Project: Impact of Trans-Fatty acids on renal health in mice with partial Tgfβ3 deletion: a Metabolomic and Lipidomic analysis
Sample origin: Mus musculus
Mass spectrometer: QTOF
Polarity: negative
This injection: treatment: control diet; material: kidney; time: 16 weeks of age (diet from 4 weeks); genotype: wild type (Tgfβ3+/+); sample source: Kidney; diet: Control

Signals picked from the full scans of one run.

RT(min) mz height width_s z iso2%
1.16 540.274 1.6e3 17 1 -
1.18 259.022 2.5e3 77 - -
1.18 229.011 1.3e3 166 - -
1.19 283.138 2.0e3 7 - -
1.19 164.929 1.6e3 55 - -
1.19 397.904 1.4e3 5 - -
1.21 516.274 1.5e3 12 1 -
1.21 387.287 1.4e3 5 - -
1.21 290.090 1.2e3 16 - -
1.21 628.326 1.0e3 16 - -
1.24 61.989 9.7e2 43 - -
1.31 359.224 1.0e3 15 - -
1.33 335.223 1.9e3 13 1 -
1.33 530.967 1.3e3 17 - -
1.33 158.942 1.1e3 119 - -
1.38 385.223 2.2e3 4 - -
1.38 303.030 1.4e3 132 - -
1.38 337.206 9.9e2 68 - -
1.38 369.013 9.5e2 96 - -
1.39 350.127 1.2e3 8 - -
1.39 269.213 1.1e3 10 - -
1.39 409.109 9.6e2 8 - -
1.41 1186.149 2.1e3 6 1 -
1.41 333.136 1.7e3 6 - -
1.41 411.080 1.0e3 6 - -
1.44 315.254 1.4e3 5 - -
1.44 221.025 1.2e3 44 - -
1.46 100.953 1.7e3 89 - -
1.48 580.964 1.1e3 17 - -
1.53 172.866 1.1e3 150 - -
1.56 323.169 1.3e3 20 - -
1.56 377.162 1.0e3 5 - -
1.58 293.212 2.8e3 9 - -
1.58 1230.174 1.1e3 5 - -
1.59 321.181 9.8e2 6 - -
1.61 664.065 2.2e3 14 - -
1.61 256.012 1.4e3 187 - -
1.61 221.975 1.1e3 9 - -
1.61 650.065 9.4e2 12 - -
1.63 279.164 2.7e3 8 1 -
1.63 248.081 1.9e3 61 - -
1.63 281.967 1.2e3 87 - -
1.63 317.213 9.4e2 8 - -
1.64 440.151 1.2e3 6 - -
1.68 277.185 2.8e3 8 1 -
1.68 255.233 2.0e3 7 - -
1.68 485.140 1.4e3 17 - -
1.69 235.925 1.9e3 30 - -
1.73 311.960 1.1e3 9 - -
1.73 694.956 9.6e2 16 - -
1.74 183.011 2.6e3 9 - -
1.74 403.049 2.4e3 175 - -
1.74 529.305 2.3e3 5 - -
1.74 379.157 1.4e3 7 - -
1.76 343.228 1.5e3 16 - -
1.76 236.950 1.4e3 259 - -
1.76 573.332 1.3e3 6 - -
1.76 630.963 1.1e3 17 - -
1.79 197.028 1.4e3 11 - -
1.81 298.247 1.0e3 13 - -
1.83 477.068 1.4e3 199 - -
1.84 123.005 1.6e3 188 - -
1.86 336.860 1.5e3 49 - -
1.88 256.934 1.1e3 46 - -
1.91 311.963 1.3e3 48 - -
1.93 188.933 1.0e3 103 - -
1.94 129.881 2.4e3 179 - -
1.96 207.977 9.7e2 22 - -
1.98 555.273 2.8e3 8 1 -
1.98 323.128 1.1e3 215 - -
1.99 291.200 2.1e3 9 - -
2.01 531.274 1.2e3 8 - -
2.03 256.934 1.1e3 33 - -
2.04 450.263 2.0e3 9 1 -
2.04 221.971 1.1e3 27 - -
2.06 211.021 2.0e3 182 - -
2.06 744.952 9.8e2 35 - -
2.08 393.172 2.0e3 10 - -
2.08 150.915 1.6e3 321 - -
2.08 119.010 1.2e3 47 - -
2.08 471.116 1.0e3 16 - -
2.11 258.916 1.0e3 81 - -
2.13 430.047 1.2e3 162 - -
2.14 327.233 2.8e3 8 - -
2.14 152.994 1.1e3 15 - -
2.16 538.315 1.1e3 13 - -
2.18 552.310 2.3e3 8 - -
2.18 502.285 2.3e3 7 - -
2.18 279.233 1.3e3 23 - -
2.19 299.260 3.0e3 7 - -
2.21 736.404 1.3e3 32 - -
2.21 632.320 1.0e3 9 - -
2.21 329.957 9.4e2 66 - -
2.23 528.310 2.6e3 8 1 -
2.23 239.018 9.7e2 120 - -
2.24 330.031 2.2e3 242 - -
2.24 144.943 1.5e3 32 - -
2.24 768.429 1.5e3 16 1 -
2.26 235.925 1.8e3 21 - -
2.26 710.389 1.0e3 14 - -
